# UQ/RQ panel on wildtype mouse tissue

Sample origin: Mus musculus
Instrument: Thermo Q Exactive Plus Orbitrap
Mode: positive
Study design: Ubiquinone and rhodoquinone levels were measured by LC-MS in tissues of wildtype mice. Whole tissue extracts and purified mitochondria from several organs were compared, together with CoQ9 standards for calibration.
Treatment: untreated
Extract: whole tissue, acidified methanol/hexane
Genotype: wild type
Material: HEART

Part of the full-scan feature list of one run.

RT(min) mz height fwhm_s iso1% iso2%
0.89 768.539 1.0e6 2 49 13
0.89 751.512 2.8e5 2 58 17
0.89 773.494 2.5e5 2 49 13
0.89 796.568 9.6e4 1 50 18
0.89 814.558 4.5e4 4 - -
0.92 708.493 4.7e4 2 - -
0.94 664.461 6.9e4 4 35 9
0.96 788.548 1.2e5 4 - -
0.96 620.438 6.2e4 2 - -
0.99 814.559 4.0e4 3 - -
1.03 688.521 3.9e4 2 43 -
1.05 644.496 5.9e4 3 38 -
1.09 600.467 5.5e4 2 38 -
1.11 814.559 4.3e4 10 - -
1.12 788.548 1.2e5 2 - -
1.12 814.683 5.5e4 2 - -
1.15 788.548 1.2e5 1 - -
1.20 788.548 1.2e5 1 - -
1.20 814.534 4.2e4 3 - -
1.23 814.559 4.3e4 21 - -
1.32 788.548 1.2e5 4 - -
1.33 814.704 5.2e4 16 - -
1.35 788.548 1.2e5 1 - -
1.49 788.548 1.2e5 7 - -
1.49 814.681 5.1e4 1 - -
1.53 814.704 4.9e4 12 - -
1.59 814.559 4.2e4 6 - -
1.63 788.548 1.2e5 6 - -
1.71 814.559 3.7e4 3 - -
1.73 788.548 1.1e5 3 - -
1.78 788.547 1.1e5 2 - -
1.78 814.533 3.9e4 3 - -
1.88 788.547 1.1e5 1 - -
1.93 814.559 4.0e4 10 - -
1.95 814.533 4.2e4 1 - -
1.96 814.705 4.5e4 3 - -
1.99 814.681 4.3e4 1 - -
2.00 814.705 4.7e4 8 - -
2.07 814.559 4.0e4 16 - -
2.14 814.680 4.6e4 1 - -
2.18 814.705 4.9e4 2 - -
2.19 814.679 4.2e4 1 - -
2.28 814.705 4.6e4 8 - -
2.36 814.705 4.8e4 7 - -
2.48 814.705 4.3e4 1 - -
2.48 814.679 3.9e4 1 - -
2.50 814.705 4.6e4 4 - -
2.53 814.559 4.1e4 51 - -
2.55 814.680 4.3e4 3 - -
2.58 814.705 4.7e4 2 - -
2.61 814.705 4.4e4 1 - -
2.83 814.679 4.0e4 3 - -
2.92 814.679 4.1e4 4 - -
2.94 814.705 4.3e4 11 - -
2.99 814.679 4.3e4 1 - -
3.54 812.617 5.4e4 3 - -
3.69 812.616 5.4e4 5 - -
3.70 814.705 4.0e4 8 - -
3.89 789.550 7.4e4 201 - -
3.89 606.553 3.9e4 72 - -
3.90 791.561 1.5e5 209 - -
3.91 808.585 8.7e4 17 - -
3.95 763.614 4.0e4 9 - -
3.96 792.564 6.6e4 20 37 -
3.96 841.561 4.0e4 14 - -
3.97 790.556 3.2e5 207 - -
3.97 734.571 2.6e5 19 47 -
3.97 810.606 2.2e5 15 51 -
3.97 815.703 2.2e5 18 48 14
3.97 605.549 8.8e4 208 - -
3.97 625.519 4.9e4 63 54 -
3.98 786.603 1.3e6 16 48 28
3.98 760.586 5.5e5 17 46 -
3.98 758.571 2.5e5 17 45 -
3.98 836.529 1.8e5 11 57 31
3.98 813.674 1.3e5 20 55 -
3.98 812.622 1.3e5 14 - -
3.98 784.590 1.0e5 18 48 -
3.98 782.570 9.1e4 17 51 -
3.98 844.690 7.6e4 14 - -
3.98 818.589 4.6e4 62 - -
3.99 762.506 2.6e5 7 - -
3.99 763.494 1.3e5 7 46 -
3.99 840.557 7.4e4 14 - -
4.01 845.694 3.9e4 13 - -
4.01 774.610 3.6e4 17 - -
4.02 870.702 4.8e4 14 - -
4.03 814.549 6.1e4 18 - -
4.03 692.525 5.3e4 17 - -
4.03 718.545 3.7e4 14 - -
4.04 812.499 2.7e5 6 - -
4.04 813.529 1.5e5 6 - -
4.04 766.539 4.9e4 23 45 -
4.04 809.593 4.3e4 23 - -
4.04 746.582 3.8e4 17 - -
4.04 928.777 3.7e4 12 68 22
4.04 742.543 3.2e4 15 54 -
4.05 738.504 6.2e4 7 55 -
4.05 768.558 4.6e4 15 40 -
4.05 752.523 3.4e4 10 - -
4.07 744.567 4.2e4 12 47 -
4.09 788.516 1.3e6 5 50 18
4.09 628.196 7.4e5 2 61 44
4.09 678.480 7.6e4 20 45 -
4.09 647.510 4.6e4 6 - -
4.09 658.508 4.5e4 14 - -
4.09 702.536 3.9e4 16 - -
4.10 744.582 4.4e4 13 - -
4.11 634.452 7.2e4 28 - -
4.11 722.505 6.9e4 11 47 -
4.11 610.626 6.1e4 12 - -
4.11 688.517 5.5e4 11 49 -
4.11 906.555 4.1e4 9 - -
4.11 780.567 3.9e4 15 - -
4.12 716.550 5.5e4 23 - -
4.12 600.471 4.4e4 24 - -
4.12 665.463 3.3e4 17 - -
4.14 628.500 8.8e4 11 - -
4.14 644.500 5.6e4 30 - -
4.14 614.486 4.4e4 20 - -
4.15 672.523 1.1e5 12 - -
4.15 686.536 5.5e4 12 - -
4.15 700.551 5.5e4 14 - -
4.15 635.473 4.5e4 5 - -
4.15 694.019 3.3e4 9 - -
4.15 878.500 3.2e4 9 - -
4.17 766.519 3.4e4 8 - -
4.18 642.513 6.7e4 14 - -
4.18 648.485 6.4e4 14 - -
4.18 780.587 4.3e4 5 - -
4.18 730.536 3.9e4 5 - -
4.18 616.467 3.3e4 32 - -
4.19 856.521 7.6e4 10 60 15
4.19 722.518 6.5e4 7 - -
4.19 736.546 4.8e4 12 34 -
4.19 935.562 4.4e4 6 - -
4.20 764.561 7.0e4 12 66 -
4.20 707.025 5.9e4 10 - -
4.20 619.457 5.6e4 9 61 -
4.20 612.506 4.7e4 13 34 -
4.21 735.550 6.2e4 9 75 -
4.21 693.541 4.7e4 4 - -
4.21 606.472 3.8e4 7 70 -
4.21 794.087 3.8e4 11 101 -
4.21 751.575 3.7e4 8 - -
4.22 603.966 7.6e4 13 23 -
4.22 934.565 7.4e4 7 - -
4.22 656.522 4.7e4 2 - -
4.22 648.983 4.3e4 11 - -
4.22 838.629 3.7e4 6 - -
4.23 702.215 7.2e5 2 67 54
4.23 632.395 7.9e4 2 - -
4.23 706.521 7.8e4 12 38 -
4.23 677.501 7.7e4 11 59 -
4.23 633.491 5.7e4 12 - -
4.23 615.368 5.1e4 2 - -
4.23 822.606 4.3e4 10 76 -
4.24 674.519 5.5e4 2 - -
4.24 793.582 4.9e4 12 77 -
4.24 603.538 3.4e4 6 - -
4.24 702.545 3.3e4 8 - -
4.24 640.541 3.3e4 5 - -
4.28 656.512 6.7e4 4 62 62
4.29 690.527 1.9e5 10 81 -
4.29 661.508 1.8e5 11 67 -
4.29 632.486 1.4e5 12 68 -
4.29 962.631 1.0e5 5 65 27
4.29 879.285 3.6e4 9 - -
4.29 684.552 3.4e4 4 - -
4.30 719.549 1.9e5 10 74 -
4.30 603.453 9.7e4 13 - -
4.30 851.626 3.3e4 9 - -
4.31 748.567 1.7e5 9 75 -
4.31 909.691 3.3e4 7 80 -
4.32 778.091 1.2e5 8 60 -
4.32 620.438 8.9e4 191 - -
4.32 665.457 4.2e4 20 - -
4.32 630.619 4.1e4 19 - -
4.33 685.393 2.1e5 26 34 -
4.33 729.418 1.8e5 60 - -
4.33 773.443 1.2e5 46 42 14
4.33 642.371 7.4e4 88 - -
4.33 817.458 6.3e4 23 - -
4.33 861.499 3.2e4 22 - -
4.34 724.496 4.1e4 6 - -
4.34 750.075 3.5e4 7 - -
4.36 776.234 4.4e5 2 74 59
4.36 679.451 1.4e5 2 - -
4.37 777.590 1.4e5 8 - -
4.37 806.609 1.2e5 7 78 -
4.37 604.442 4.3e4 2 - -
4.38 835.632 7.6e4 7 101 -
4.39 730.422 6.6e4 55 - -
4.39 864.649 5.2e4 7 83 -
4.39 894.703 3.5e4 9 - -
4.40 656.228 3.4e4 3 - -
4.43 801.593 5.7e4 3 - -
4.46 630.622 3.6e4 14 - -
4.49 850.253 4.4e5 3 81 69
4.49 794.682 5.1e4 6 51 -
